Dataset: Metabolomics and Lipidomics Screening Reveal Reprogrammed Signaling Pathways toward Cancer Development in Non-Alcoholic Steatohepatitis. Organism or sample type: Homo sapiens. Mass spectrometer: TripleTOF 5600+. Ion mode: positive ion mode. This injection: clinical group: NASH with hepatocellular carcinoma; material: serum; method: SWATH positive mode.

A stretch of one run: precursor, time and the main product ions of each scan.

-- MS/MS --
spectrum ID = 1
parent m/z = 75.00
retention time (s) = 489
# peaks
(59.0510, 999)
(69.0448, 199)
(60.0488, 144)
(53.0026, 119)
(61.0290, 84)
(53.0375, 59)
(55.0535, 53)
(70.0669, 51)
(60.0811, 43)
(72.0802, 43)

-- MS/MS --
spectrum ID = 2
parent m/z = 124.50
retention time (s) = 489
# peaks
(118.0854, 999)
(58.0638, 480)
(59.0720, 198)
(59.0486, 177)
(73.0636, 153)
(115.0558, 143)
(121.0292, 122)
(77.0373, 95)
(72.0806, 90)
(65.0370, 90)

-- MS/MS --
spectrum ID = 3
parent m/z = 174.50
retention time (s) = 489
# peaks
(162.1110, 999)
(135.0445, 887)
(149.0233, 832)
(163.0379, 619)
(163.1173, 499)
(156.0828, 489)
(73.0648, 468)
(93.0656, 467)
(115.0482, 452)
(170.1020, 443)

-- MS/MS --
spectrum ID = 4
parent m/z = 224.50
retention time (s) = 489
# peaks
(205.1577, 999)
(149.0227, 864)
(159.0654, 383)
(220.1845, 322)
(147.0758, 296)
(165.0514, 268)
(93.0682, 261)
(91.0528, 256)
(129.0658, 247)
(214.0917, 232)

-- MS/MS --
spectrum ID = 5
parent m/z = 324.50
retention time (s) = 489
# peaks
(133.0842, 999)
(89.0580, 987)
(294.1711, 963)
(283.1730, 466)
(301.1400, 438)
(87.0425, 408)
(317.1157, 397)
(302.6809, 370)
(305.1625, 362)
(155.0713, 327)

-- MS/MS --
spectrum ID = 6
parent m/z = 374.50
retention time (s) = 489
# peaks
(149.0230, 999)
(133.0856, 940)
(355.0673, 937)
(371.2312, 866)
(369.2103, 854)
(355.2216, 723)
(89.0587, 716)
(266.9952, 566)
(371.0943, 520)
(356.0688, 500)

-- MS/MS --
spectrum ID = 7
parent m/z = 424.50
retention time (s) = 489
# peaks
(415.2542, 999)
(405.7613, 887)
(133.0851, 681)
(409.1852, 643)
(411.2315, 584)
(396.7547, 567)
(406.2599, 446)
(89.0585, 413)
(405.1602, 398)
(416.2549, 396)

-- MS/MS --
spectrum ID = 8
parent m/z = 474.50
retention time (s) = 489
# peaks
(459.2838, 999)
(460.2877, 459)
(454.2904, 319)
(461.2914, 306)
(133.0860, 305)
(445.1198, 270)
(341.0186, 248)
(453.2077, 219)
(177.1128, 190)
(429.0900, 168)

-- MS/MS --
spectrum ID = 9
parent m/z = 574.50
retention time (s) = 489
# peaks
(543.3063, 999)
(560.3317, 857)
(561.3345, 388)
(544.3089, 366)
(565.2902, 260)
(133.0872, 138)
(562.3382, 130)
(565.3572, 127)
(555.2463, 114)
(565.8578, 106)

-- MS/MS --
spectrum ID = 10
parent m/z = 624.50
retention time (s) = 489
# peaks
(587.3283, 999)
(604.3553, 741)
(588.3350, 507)
(605.3616, 492)
(609.3114, 456)
(589.3364, 274)
(606.3625, 229)
(133.0857, 180)
(610.3184, 151)
(177.1125, 103)

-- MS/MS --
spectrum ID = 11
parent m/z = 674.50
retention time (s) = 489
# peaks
(669.3130, 999)
(642.3974, 638)
(650.3955, 590)
(641.8929, 477)
(649.8997, 414)
(653.3551, 394)
(655.4028, 388)
(660.8766, 360)
(661.3748, 342)
(664.3906, 319)

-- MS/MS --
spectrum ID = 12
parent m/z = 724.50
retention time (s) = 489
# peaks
(721.4307, 999)
(705.4294, 993)
(697.4286, 788)
(705.9319, 766)
(697.9351, 703)
(722.4259, 565)
(706.4269, 532)
(698.4286, 472)
(716.4099, 472)
(645.3431, 454)

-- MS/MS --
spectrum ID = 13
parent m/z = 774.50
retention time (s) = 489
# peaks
(753.4713, 999)
(752.9694, 985)
(760.9706, 779)
(761.4694, 677)
(754.4600, 567)
(753.9724, 539)
(761.9648, 486)
(752.4559, 398)
(751.9558, 346)
(771.9518, 325)

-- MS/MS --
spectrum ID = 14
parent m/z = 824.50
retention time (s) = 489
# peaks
(808.5011, 999)
(816.4980, 752)
(809.0005, 675)
(810.5104, 640)
(809.5021, 533)
(817.0040, 501)
(817.5029, 453)
(807.9841, 346)
(807.4861, 336)
(811.5095, 318)

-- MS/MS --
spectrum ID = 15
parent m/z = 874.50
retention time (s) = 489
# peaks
(864.5380, 999)
(864.0367, 939)
(872.0290, 796)
(872.5343, 654)
(851.4362, 649)
(865.0342, 569)
(865.5275, 527)
(863.5190, 451)
(851.9321, 430)
(852.4492, 368)

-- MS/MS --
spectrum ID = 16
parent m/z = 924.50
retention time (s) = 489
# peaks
(921.5620, 999)
(919.5599, 997)
(902.5047, 689)
(908.5440, 639)
(910.9959, 589)
(903.5081, 580)
(914.5186, 546)
(907.5606, 531)
(905.5303, 518)
(903.0099, 511)

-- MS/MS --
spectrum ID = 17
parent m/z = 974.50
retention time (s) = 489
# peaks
(959.5547, 999)
(960.5502, 697)
(961.5569, 383)
(957.5383, 377)
(958.5410, 324)
(962.5637, 304)
(951.0511, 303)
(971.5592, 297)
(959.0663, 280)
(951.5511, 250)

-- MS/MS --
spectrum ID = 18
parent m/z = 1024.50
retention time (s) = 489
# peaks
(1001.5544, 999)
(1005.5876, 941)
(1013.5762, 859)
(1014.5556, 813)
(1003.5793, 724)
(1020.5256, 684)
(1005.0883, 665)
(1021.5549, 641)
(1004.5922, 593)
(1013.0818, 567)

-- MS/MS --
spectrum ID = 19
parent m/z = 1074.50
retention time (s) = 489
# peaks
(1070.6127, 999)
(1056.5938, 793)
(1054.6223, 769)
(1057.6024, 623)
(1071.6241, 599)
(1055.6295, 325)
(1072.6101, 322)
(1060.6185, 273)
(1064.6135, 263)
(1068.6630, 223)

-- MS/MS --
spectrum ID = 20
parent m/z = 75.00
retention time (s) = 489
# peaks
(59.0501, 999)
(69.0433, 274)
(55.0539, 94)
(53.0029, 93)
(65.0370, 86)
(72.0775, 81)
(61.0275, 70)
(53.0368, 54)

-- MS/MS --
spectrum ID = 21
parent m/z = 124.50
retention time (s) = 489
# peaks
(118.0857, 999)
(58.0645, 764)
(59.0482, 380)
(65.0376, 200)
(59.0718, 160)
(73.0632, 157)
(121.0301, 154)
(109.0715, 120)
(119.0859, 108)
(68.9808, 104)

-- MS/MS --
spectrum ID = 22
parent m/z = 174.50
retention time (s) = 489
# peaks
(162.1167, 999)
(149.0237, 741)
(135.0453, 679)
(163.0390, 446)
(132.1001, 416)
(115.0568, 388)
(161.1038, 357)
(84.9603, 353)
(93.0674, 349)
(103.0404, 333)

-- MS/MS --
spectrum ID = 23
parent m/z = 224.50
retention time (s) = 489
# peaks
(149.0227, 999)
(205.1589, 987)
(159.0648, 490)
(220.1789, 423)
(219.1769, 332)
(177.0521, 330)
(145.1030, 310)
(165.0558, 306)
(203.1430, 266)
(130.0518, 245)

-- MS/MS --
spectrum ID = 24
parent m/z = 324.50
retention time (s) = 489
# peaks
(133.0839, 999)
(294.1653, 936)
(89.0582, 671)
(177.1109, 396)
(316.1792, 332)
(319.1519, 320)
(303.1407, 311)
(173.0818, 308)
(305.1582, 307)
(311.2032, 291)

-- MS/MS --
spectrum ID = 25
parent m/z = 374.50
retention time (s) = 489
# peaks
(355.0677, 999)
(149.0227, 858)
(371.2269, 841)
(133.0863, 749)
(355.2362, 729)
(369.2129, 710)
(89.0598, 520)
(266.9972, 493)
(177.1121, 492)
(371.1080, 468)

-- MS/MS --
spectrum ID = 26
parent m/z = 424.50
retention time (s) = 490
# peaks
(133.0854, 999)
(415.2564, 957)
(405.7611, 759)
(89.0604, 540)
(405.1647, 526)
(411.2291, 506)
(406.2626, 477)
(397.2508, 445)
(407.1574, 420)
(177.1114, 373)

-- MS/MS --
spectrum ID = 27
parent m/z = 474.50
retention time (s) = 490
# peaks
(459.2831, 999)
(460.2852, 473)
(461.2945, 407)
(455.2603, 387)
(454.2847, 380)
(133.0866, 352)
(445.1217, 324)
(341.0187, 295)
(429.0916, 218)
(177.1112, 199)

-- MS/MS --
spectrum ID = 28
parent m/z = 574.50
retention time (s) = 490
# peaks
(543.3027, 999)
(560.3286, 846)
(544.3055, 406)
(561.3336, 380)
(565.2848, 194)
(565.3562, 160)
(133.0849, 144)
(555.2375, 139)
(562.3355, 131)
(566.2903, 125)

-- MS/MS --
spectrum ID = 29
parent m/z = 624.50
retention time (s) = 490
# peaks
(587.3311, 999)
(604.3554, 749)
(609.3135, 551)
(588.3360, 522)
(605.3609, 510)
(606.3640, 228)
(133.0867, 182)
(610.3220, 169)
(589.3376, 138)
(177.1135, 95)

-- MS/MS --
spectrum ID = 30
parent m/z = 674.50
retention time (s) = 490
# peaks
(669.3123, 999)
(650.3937, 543)
(641.8956, 537)
(642.3989, 460)
(670.3162, 401)
(653.3770, 363)
(655.4077, 337)
(649.8947, 336)
(656.4042, 331)
(660.8806, 324)

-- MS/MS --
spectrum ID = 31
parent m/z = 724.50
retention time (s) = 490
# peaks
(697.4294, 999)
(705.4254, 931)
(721.4273, 917)
(697.9326, 803)
(699.4476, 794)
(705.9345, 697)
(722.4257, 608)
(698.4324, 607)
(700.4468, 579)
(716.4118, 504)

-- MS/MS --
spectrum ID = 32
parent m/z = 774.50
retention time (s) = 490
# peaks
(752.9650, 999)
(753.4652, 969)
(760.9620, 722)
(761.4607, 683)
(753.9632, 514)
(754.4550, 473)
(752.4495, 435)
(763.3824, 402)
(771.9398, 381)
(772.4506, 336)

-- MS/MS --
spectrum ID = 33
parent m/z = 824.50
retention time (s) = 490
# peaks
(808.5001, 999)
(809.0015, 849)
(816.4951, 787)
(816.9973, 690)
(810.5087, 620)
(809.4986, 505)
(817.4959, 452)
(807.4872, 416)
(804.4673, 379)
(811.5036, 365)

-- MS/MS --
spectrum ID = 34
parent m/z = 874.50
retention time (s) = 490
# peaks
(864.5173, 999)
(851.4260, 716)
(864.0295, 598)
(872.5331, 597)
(872.0331, 579)
(863.5269, 464)
(865.0275, 412)
(860.4670, 393)
(865.5215, 374)
(862.4795, 373)

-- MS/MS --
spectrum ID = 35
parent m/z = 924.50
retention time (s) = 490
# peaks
(919.5645, 999)
(902.5021, 671)
(920.0693, 654)
(903.5074, 626)
(921.5594, 597)
(903.0057, 572)
(902.0001, 569)
(904.0176, 538)
(920.5753, 504)
(905.5367, 503)

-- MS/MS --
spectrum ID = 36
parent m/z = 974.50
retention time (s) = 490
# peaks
(959.5531, 999)
(960.5566, 558)
(971.5581, 360)
(961.5587, 320)
(957.5479, 319)
(958.5498, 313)
(966.5383, 260)
(962.5590, 213)
(965.5578, 202)
(953.5304, 198)

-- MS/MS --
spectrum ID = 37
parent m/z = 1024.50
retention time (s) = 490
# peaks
(1005.5508, 999)
(1001.5679, 943)
(1018.6230, 835)
(1003.5769, 753)
(1015.5773, 654)
(1005.0842, 561)
(1012.5120, 539)
(1006.5646, 512)
(1004.5872, 511)
(1013.5626, 500)

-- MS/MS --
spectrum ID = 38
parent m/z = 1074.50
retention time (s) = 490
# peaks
(1070.6110, 999)
(1056.5863, 600)
(1054.6193, 593)
(1071.6240, 583)
(1057.5890, 362)
(1072.5920, 232)
(1055.6523, 190)
(1069.0494, 190)
(1064.0955, 175)
(1052.6339, 174)

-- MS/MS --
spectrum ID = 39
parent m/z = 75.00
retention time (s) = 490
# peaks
(59.0493, 999)
(61.0357, 208)
(69.0430, 200)
(53.0016, 175)
(70.0633, 111)
(60.0442, 64)
(65.0370, 61)
(56.0473, 57)
(60.0810, 49)
(73.0641, 43)

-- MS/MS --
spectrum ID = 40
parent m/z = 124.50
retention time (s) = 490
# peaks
(118.0850, 999)
(58.0636, 650)
(59.0480, 192)
(59.0714, 141)
(121.0258, 126)
(108.0788, 105)
(73.0626, 100)
(81.0695, 98)
(77.0359, 98)
(65.0375, 93)

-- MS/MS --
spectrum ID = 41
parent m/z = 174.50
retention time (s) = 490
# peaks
(135.0445, 999)
(149.0210, 899)
(162.1109, 801)
(163.0404, 538)
(84.9572, 471)
(107.0488, 437)
(132.1010, 428)
(93.0508, 422)
(73.0629, 392)
(170.1035, 388)

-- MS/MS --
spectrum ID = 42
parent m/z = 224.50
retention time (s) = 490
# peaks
(205.1575, 999)
(149.0217, 698)
(220.1828, 436)
(159.0659, 304)
(219.1754, 269)
(206.1612, 253)
(165.0527, 250)
(211.1435, 228)
(214.0877, 197)
(121.0628, 179)

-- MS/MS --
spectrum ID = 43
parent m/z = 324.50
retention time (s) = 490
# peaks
(294.1653, 999)
(133.0843, 725)
(89.0578, 659)
(305.1570, 511)
(311.2036, 434)
(315.1305, 382)
(177.1108, 361)
(173.0790, 351)
(287.1399, 339)
(201.1235, 326)

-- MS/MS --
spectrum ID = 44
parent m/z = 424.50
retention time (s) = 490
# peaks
(415.2495, 999)
(405.7594, 750)
(133.0862, 661)
(89.0603, 519)
(406.2562, 489)
(396.7612, 436)
(411.2203, 422)
(409.1843, 401)
(416.7510, 363)
(283.1735, 357)

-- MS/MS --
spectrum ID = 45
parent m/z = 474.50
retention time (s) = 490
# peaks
(459.2831, 999)
(460.2888, 400)
(461.2936, 337)
(341.0219, 317)
(133.0860, 308)
(454.2894, 281)
(455.2601, 259)
(429.0912, 250)
(445.1256, 245)
(453.2165, 242)

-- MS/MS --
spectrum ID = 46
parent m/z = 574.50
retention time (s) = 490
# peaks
(543.2991, 999)
(560.3258, 819)
(561.3308, 352)
(544.3033, 336)
(565.2838, 216)
(565.3522, 159)
(565.8530, 131)
(562.3334, 125)
(555.2423, 123)
(545.3020, 122)

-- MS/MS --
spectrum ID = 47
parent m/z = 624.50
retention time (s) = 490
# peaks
(587.3281, 999)
(604.3536, 742)
(609.3113, 531)
(605.3593, 498)
(588.3347, 463)
(606.3599, 224)
(610.3207, 180)
(133.0869, 173)
(589.3350, 150)
(177.1127, 98)

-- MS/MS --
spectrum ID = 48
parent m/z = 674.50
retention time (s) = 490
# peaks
(669.3132, 999)
(650.3953, 384)
(653.3586, 376)
(642.3971, 368)
(641.8973, 358)
(655.4120, 322)
(661.3835, 311)
(670.3162, 307)
(649.8946, 283)
(660.8814, 271)

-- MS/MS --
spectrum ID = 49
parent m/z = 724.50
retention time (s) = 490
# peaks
(721.4280, 999)
(705.4329, 871)
(697.4307, 807)
(705.9321, 772)
(697.9325, 669)
(722.4269, 551)
(716.4138, 531)
(706.4302, 466)
(699.4396, 452)
(700.4420, 434)

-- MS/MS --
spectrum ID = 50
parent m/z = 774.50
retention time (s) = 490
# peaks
(753.4647, 999)
(752.9648, 879)
(760.9642, 711)
(761.4662, 584)
(753.9707, 497)
(754.4525, 491)
(761.9630, 394)
(768.4704, 257)
(751.9506, 251)
(772.4464, 248)

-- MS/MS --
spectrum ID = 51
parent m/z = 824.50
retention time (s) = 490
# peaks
(808.4952, 999)
(809.0002, 745)
(816.4931, 715)
(816.9982, 662)
(810.5117, 612)
(809.4949, 595)
(817.4988, 441)
(819.3952, 416)
(811.4918, 366)
(807.4828, 325)

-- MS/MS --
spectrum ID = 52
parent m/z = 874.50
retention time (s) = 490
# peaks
(864.5265, 999)
(872.5281, 791)
(872.0283, 695)
(864.0322, 681)
(865.0364, 501)
(851.4309, 460)
(863.5129, 435)
(863.0203, 387)
(854.4637, 351)
(860.4625, 344)

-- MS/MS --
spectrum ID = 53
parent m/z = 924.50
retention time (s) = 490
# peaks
(919.5632, 999)
(920.5667, 798)
(921.5689, 751)
(920.0649, 712)
(905.5262, 683)
(907.5486, 653)
(903.0101, 629)
(922.5671, 618)
(902.5055, 579)
(901.9969, 578)

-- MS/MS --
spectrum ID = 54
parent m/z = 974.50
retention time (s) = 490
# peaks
(959.5477, 999)
(960.5464, 573)
(971.5563, 331)
(961.5700, 271)
(957.5406, 268)
(959.0452, 247)
(966.5250, 230)
(972.5389, 216)
(958.0327, 185)
(952.5202, 182)

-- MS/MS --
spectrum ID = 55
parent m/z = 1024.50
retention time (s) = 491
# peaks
(1004.5756, 999)
(1014.5908, 976)
(1017.5674, 872)
(1003.5449, 838)
(1005.0864, 825)
(1021.5167, 816)
(1021.0531, 787)
(1004.0861, 779)
(1005.5778, 753)
(1002.0991, 738)

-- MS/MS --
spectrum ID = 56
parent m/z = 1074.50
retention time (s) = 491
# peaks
(1070.6298, 999)
(1071.6201, 879)
(1056.5948, 870)
(1054.6239, 762)
(1057.5924, 651)
(1055.6376, 645)
(1058.6056, 354)
(1052.1306, 289)
(1068.5975, 227)
(1072.6451, 222)

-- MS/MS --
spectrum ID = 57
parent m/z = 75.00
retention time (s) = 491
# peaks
(59.0495, 999)
(61.0346, 209)
(69.0445, 190)
(60.0796, 119)
(53.0010, 94)
(60.0500, 94)
(53.0395, 90)
(55.0535, 81)
(57.0498, 68)
(72.0784, 67)

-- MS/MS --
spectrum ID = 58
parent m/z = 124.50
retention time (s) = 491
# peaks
(58.0660, 999)
(118.0888, 872)
(59.0730, 317)
(65.0392, 249)
(73.0657, 221)
(59.0503, 193)
(77.0400, 186)
(121.0318, 164)
(55.0551, 151)
(91.0564, 146)

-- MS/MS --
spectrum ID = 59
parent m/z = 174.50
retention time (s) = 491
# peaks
(149.0237, 999)
(162.1111, 674)
(135.0448, 512)
(157.0979, 483)
(133.0655, 471)
(135.0963, 439)
(132.0925, 423)
(172.1132, 400)
(105.0696, 353)
(73.0629, 315)

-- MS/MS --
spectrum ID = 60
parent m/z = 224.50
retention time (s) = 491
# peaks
(205.1568, 999)
(149.0238, 813)
(165.0552, 438)
(159.0637, 375)
(220.1805, 333)
(129.0644, 301)
(211.1405, 263)
(219.1724, 257)
(217.1084, 235)
(181.0863, 219)

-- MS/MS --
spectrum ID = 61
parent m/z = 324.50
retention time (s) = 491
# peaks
(273.1234, 999)
(315.1342, 919)
(133.0858, 647)
(294.1681, 570)
(89.0604, 501)
(227.1178, 431)
(255.1131, 430)
(274.1214, 380)
(287.1421, 335)
(173.0840, 330)

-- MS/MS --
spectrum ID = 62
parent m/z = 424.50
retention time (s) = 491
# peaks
(405.7644, 999)
(415.2593, 774)
(133.0870, 576)
(89.0578, 517)
(409.1842, 476)
(406.2618, 403)
(207.0312, 367)
(177.1113, 355)
(407.1708, 332)
(195.1191, 329)

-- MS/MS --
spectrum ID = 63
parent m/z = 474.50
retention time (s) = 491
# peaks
(459.2817, 999)
(461.2894, 611)
(460.2821, 491)
(341.0197, 389)
(455.2619, 377)
(445.1183, 368)
(133.0860, 347)
(454.2863, 340)
(453.2111, 300)
(177.1116, 230)

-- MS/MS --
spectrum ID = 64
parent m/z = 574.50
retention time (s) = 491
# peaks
(543.3029, 999)
(560.3303, 831)
(564.3585, 465)
(561.3345, 343)
(544.3086, 333)
(565.3580, 285)
(547.3363, 211)
(565.2862, 198)
(133.0866, 170)
(562.3364, 158)

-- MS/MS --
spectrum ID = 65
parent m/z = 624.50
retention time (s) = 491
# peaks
(587.3304, 999)
(604.3552, 816)
(605.3613, 536)
(609.3129, 524)
(588.3362, 522)
(606.3630, 212)
(610.3214, 176)
(589.3364, 163)
(133.0868, 156)
(177.1145, 100)

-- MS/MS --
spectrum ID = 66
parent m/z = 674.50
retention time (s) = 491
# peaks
(669.3105, 999)
(655.3985, 452)
(641.8979, 431)
(650.3954, 401)
(642.3972, 400)
(661.3889, 354)
(649.8931, 291)
(671.3032, 286)
(653.3804, 274)
(670.3168, 262)

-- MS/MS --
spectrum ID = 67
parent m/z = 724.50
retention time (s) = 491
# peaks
(705.4276, 999)
(721.4209, 930)
(697.4302, 849)
(705.9305, 779)
(697.9348, 653)
(706.4219, 598)
(699.4395, 576)
(722.4222, 547)
(700.4393, 500)
(716.4163, 480)

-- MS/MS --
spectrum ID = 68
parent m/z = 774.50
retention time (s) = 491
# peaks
(752.9653, 999)
(753.4645, 979)
(760.9647, 668)
(761.4639, 650)
(754.4523, 499)
(753.9626, 493)
(761.9635, 392)
(752.4573, 372)
(763.3859, 301)
(751.9542, 300)

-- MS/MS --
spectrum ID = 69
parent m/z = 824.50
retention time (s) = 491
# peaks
(808.4976, 999)
(809.0014, 826)
(816.4940, 740)
(810.5047, 686)
(816.9976, 679)
(809.4948, 539)
(817.4936, 517)
(820.4309, 347)
(807.4871, 345)
(819.4067, 326)

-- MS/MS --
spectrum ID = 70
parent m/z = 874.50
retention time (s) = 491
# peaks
(864.5312, 999)
(864.0323, 800)
(872.5306, 730)
(872.0329, 680)
(863.5190, 571)
(865.0374, 512)
(851.4464, 406)
(865.5096, 384)
(855.4788, 370)
(871.5281, 346)

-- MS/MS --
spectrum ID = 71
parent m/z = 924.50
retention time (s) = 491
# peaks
(919.5665, 999)
(920.0647, 678)
(921.5784, 678)
(902.5131, 673)
(907.5399, 466)
(903.5137, 419)
(918.5505, 400)
(915.5331, 400)
(920.5715, 393)
(921.0610, 392)

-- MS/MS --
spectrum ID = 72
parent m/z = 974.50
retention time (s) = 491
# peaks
(959.5425, 999)
(960.5483, 816)
(961.5477, 301)
(958.5492, 288)
(953.5458, 282)
(966.5257, 237)
(958.0476, 231)
(951.5178, 226)
(957.5309, 216)
(971.5539, 208)

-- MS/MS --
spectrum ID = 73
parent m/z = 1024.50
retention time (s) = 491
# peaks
(1001.5654, 999)
(1014.5798, 965)
(1013.5681, 794)
(1021.5504, 757)
(1018.6223, 742)
(1013.0817, 715)
(1020.5292, 703)
(1017.5383, 700)
(1006.0882, 618)
(1021.0857, 597)

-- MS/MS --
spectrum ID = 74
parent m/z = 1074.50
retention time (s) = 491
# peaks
(1070.6188, 999)
(1056.5969, 692)
(1054.6237, 579)
(1071.6237, 461)
(1055.6124, 429)
(1057.6025, 388)
(1068.6193, 195)
(1060.6182, 175)
(1072.6057, 173)
(1058.5972, 172)

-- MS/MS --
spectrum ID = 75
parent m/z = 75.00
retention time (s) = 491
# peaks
(59.0509, 999)
(61.0385, 295)
(69.0452, 213)
(53.0032, 90)
(58.0297, 89)
(72.0820, 74)
(60.0455, 60)
(55.0556, 54)
(59.6673, 41)
(60.0813, 40)

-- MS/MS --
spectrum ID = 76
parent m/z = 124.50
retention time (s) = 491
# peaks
(118.0858, 999)
(58.0651, 629)
(59.0500, 290)
(59.0724, 278)
(65.0386, 232)
(121.0269, 174)
(119.0900, 139)
(79.0556, 126)
(108.0792, 124)
(114.0924, 105)

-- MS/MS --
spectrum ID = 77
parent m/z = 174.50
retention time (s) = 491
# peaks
(162.1126, 999)
(149.0231, 784)
(135.0443, 661)
(163.0375, 490)
(156.0832, 424)
(91.0520, 385)
(170.0963, 376)
(133.0621, 375)
(93.0662, 334)
(84.9580, 320)

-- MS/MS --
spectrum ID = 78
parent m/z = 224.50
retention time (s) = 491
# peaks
(205.1575, 999)
(149.0217, 954)
(220.1800, 485)
(219.1722, 348)
(165.0545, 340)
(159.0639, 288)
(93.0676, 267)
(211.1444, 224)
(69.0673, 215)
(91.0532, 200)

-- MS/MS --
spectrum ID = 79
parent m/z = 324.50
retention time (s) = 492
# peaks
(315.1359, 999)
(273.1260, 647)
(274.1167, 381)
(133.0874, 290)
(227.1185, 250)
(316.1440, 237)
(294.1681, 227)
(255.1138, 219)
(89.0599, 210)
(305.1606, 209)

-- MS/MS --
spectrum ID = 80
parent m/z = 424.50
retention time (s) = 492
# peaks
(405.7608, 999)
(133.0860, 810)
(415.2579, 718)
(391.2291, 539)
(89.0593, 497)
(409.1853, 479)
(396.7545, 420)
(87.0428, 377)
(407.1669, 325)
(406.2646, 318)

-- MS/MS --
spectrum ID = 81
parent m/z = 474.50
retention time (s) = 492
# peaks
(459.2804, 999)
(133.0842, 789)
(341.0147, 789)
(89.0582, 541)
(147.0628, 538)
(460.2834, 471)
(86.0578, 413)
(429.0908, 384)
(453.2056, 340)
(177.1105, 336)

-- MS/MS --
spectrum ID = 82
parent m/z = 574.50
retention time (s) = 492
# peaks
(564.3612, 999)
(547.3361, 910)
(543.3049, 682)
(565.3646, 655)
(560.3311, 557)
(569.3178, 368)
(133.0869, 354)
(548.3407, 281)
(544.3076, 221)
(561.3348, 215)

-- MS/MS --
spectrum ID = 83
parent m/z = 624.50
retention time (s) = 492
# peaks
(587.3313, 999)
(604.3552, 817)
(605.3613, 538)
(609.3140, 529)
(588.3361, 456)
(606.3619, 210)
(610.3187, 198)
(133.0868, 170)
(589.3367, 134)
(177.1142, 92)

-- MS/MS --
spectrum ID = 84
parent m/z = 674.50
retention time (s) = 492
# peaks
(669.3095, 999)
(650.4020, 567)
(642.3975, 446)
(655.4071, 436)
(641.8965, 421)
(653.3747, 368)
(651.3853, 355)
(663.4418, 324)
(661.3802, 313)
(670.3038, 304)

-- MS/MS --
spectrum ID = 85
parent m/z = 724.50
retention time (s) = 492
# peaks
(721.4225, 999)
(705.4255, 890)
(697.4263, 861)
(705.9272, 741)
(697.9277, 637)
(716.4068, 562)
(722.4213, 509)
(700.4296, 505)
(706.4199, 462)
(699.4338, 441)

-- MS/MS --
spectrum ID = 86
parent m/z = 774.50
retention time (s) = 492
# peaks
(753.4680, 999)
(752.9697, 825)
(760.9621, 757)
(761.4667, 738)
(754.4608, 511)
(753.9697, 508)
(761.9647, 490)
(772.4463, 373)
(752.4570, 351)
(762.4558, 290)

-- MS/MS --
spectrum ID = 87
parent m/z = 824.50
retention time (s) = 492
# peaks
(808.5007, 999)
(816.4953, 750)
(809.0039, 717)
(810.5082, 650)
(817.0013, 599)
(809.5013, 590)
(817.4971, 411)
(807.4904, 346)
(811.5087, 313)
(819.3970, 313)

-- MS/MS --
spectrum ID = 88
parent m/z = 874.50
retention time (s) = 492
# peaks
(864.5355, 999)
(864.0352, 874)
(872.0350, 772)
(872.5344, 697)
(865.0417, 544)
(863.5029, 497)
(851.4427, 462)
(860.4822, 343)
(863.0234, 340)
(871.5274, 338)

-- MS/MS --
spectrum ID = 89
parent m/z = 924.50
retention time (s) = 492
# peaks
(919.5663, 999)
(920.0572, 870)
(902.5023, 801)
(921.5777, 772)
(920.5629, 662)
(903.5032, 580)
(901.9999, 537)
(918.5417, 512)
(903.0117, 501)
(904.5147, 477)

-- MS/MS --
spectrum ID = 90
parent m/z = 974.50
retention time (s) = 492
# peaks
(959.5427, 999)
(960.5417, 425)
(958.5352, 393)
(971.5566, 321)
(957.5331, 313)
(959.0447, 268)
(965.5397, 240)
(961.5792, 222)
(958.0374, 215)
(966.0305, 213)

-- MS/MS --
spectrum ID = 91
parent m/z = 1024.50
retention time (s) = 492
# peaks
(1003.5629, 999)
(1005.5637, 838)
(1001.5457, 811)
(1017.5810, 771)
(1013.0646, 699)
(1012.5665, 607)
(1000.5731, 603)
(1006.5665, 586)
(1019.5698, 569)
(1002.5788, 535)

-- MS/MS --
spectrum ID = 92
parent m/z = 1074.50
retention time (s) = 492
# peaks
(1070.6210, 999)
(1056.5950, 636)
(1054.6073, 564)
(1055.6208, 373)
(1071.6255, 349)
(1058.5878, 334)
(1064.6036, 234)
(1072.6268, 216)
(1057.6017, 199)
(1057.1035, 184)

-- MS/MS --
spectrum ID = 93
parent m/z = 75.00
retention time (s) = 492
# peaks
(59.0493, 999)
(69.0448, 200)
(61.0304, 127)
(53.0022, 92)
(57.0712, 74)
(60.0830, 74)
(60.0430, 61)
(55.0557, 58)
(56.0504, 54)
(72.0834, 51)

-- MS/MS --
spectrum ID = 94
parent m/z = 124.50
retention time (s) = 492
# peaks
(118.0860, 999)
(58.0650, 788)
(59.0485, 299)
(59.0725, 293)
(72.0820, 233)
(121.0279, 214)
(65.0394, 180)
(73.0657, 156)
(107.0701, 154)
(70.0651, 147)

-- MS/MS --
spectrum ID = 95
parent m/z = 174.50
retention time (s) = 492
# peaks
(149.0222, 999)
(162.1121, 843)
(135.0405, 696)
(163.0372, 695)
(121.0266, 447)
(151.1044, 444)
(86.0944, 414)
(103.0420, 412)
(170.0998, 376)
(105.0698, 372)

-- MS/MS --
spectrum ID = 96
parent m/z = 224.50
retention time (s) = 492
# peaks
(205.1572, 999)
(149.0209, 820)
(159.0624, 402)
(165.0548, 388)
(220.1803, 386)
(219.1739, 384)
(91.0530, 320)
(93.0679, 249)
(211.1462, 225)
(69.0685, 217)

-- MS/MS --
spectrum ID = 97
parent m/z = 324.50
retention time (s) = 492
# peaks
(273.1244, 999)
(315.1367, 917)
(274.1167, 499)
(227.1176, 372)
(255.1118, 268)
(287.1408, 263)
(316.1364, 247)
(228.1071, 202)
(89.0596, 179)
(245.1306, 166)

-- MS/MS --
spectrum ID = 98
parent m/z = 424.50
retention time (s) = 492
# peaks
(405.7615, 999)
(415.2549, 954)
(133.0853, 898)
(89.0583, 555)
(391.2281, 492)
(409.1856, 482)
(406.2628, 421)
(396.7556, 416)
(177.1107, 379)
(405.1703, 353)

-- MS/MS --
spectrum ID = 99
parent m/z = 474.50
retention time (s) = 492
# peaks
(459.2809, 999)
(461.2953, 631)
(460.2837, 606)
(445.1222, 529)
(341.0206, 525)
(429.0865, 452)
(453.2139, 419)
(455.2488, 417)
(454.2843, 376)
(133.0865, 348)

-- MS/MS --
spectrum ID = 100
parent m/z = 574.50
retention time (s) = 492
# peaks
(547.3308, 999)
(564.3572, 880)
(565.3611, 679)
(569.3158, 531)
(548.3361, 520)
(133.0855, 456)
(543.3024, 371)
(177.1121, 319)
(560.3273, 302)
(566.3628, 283)
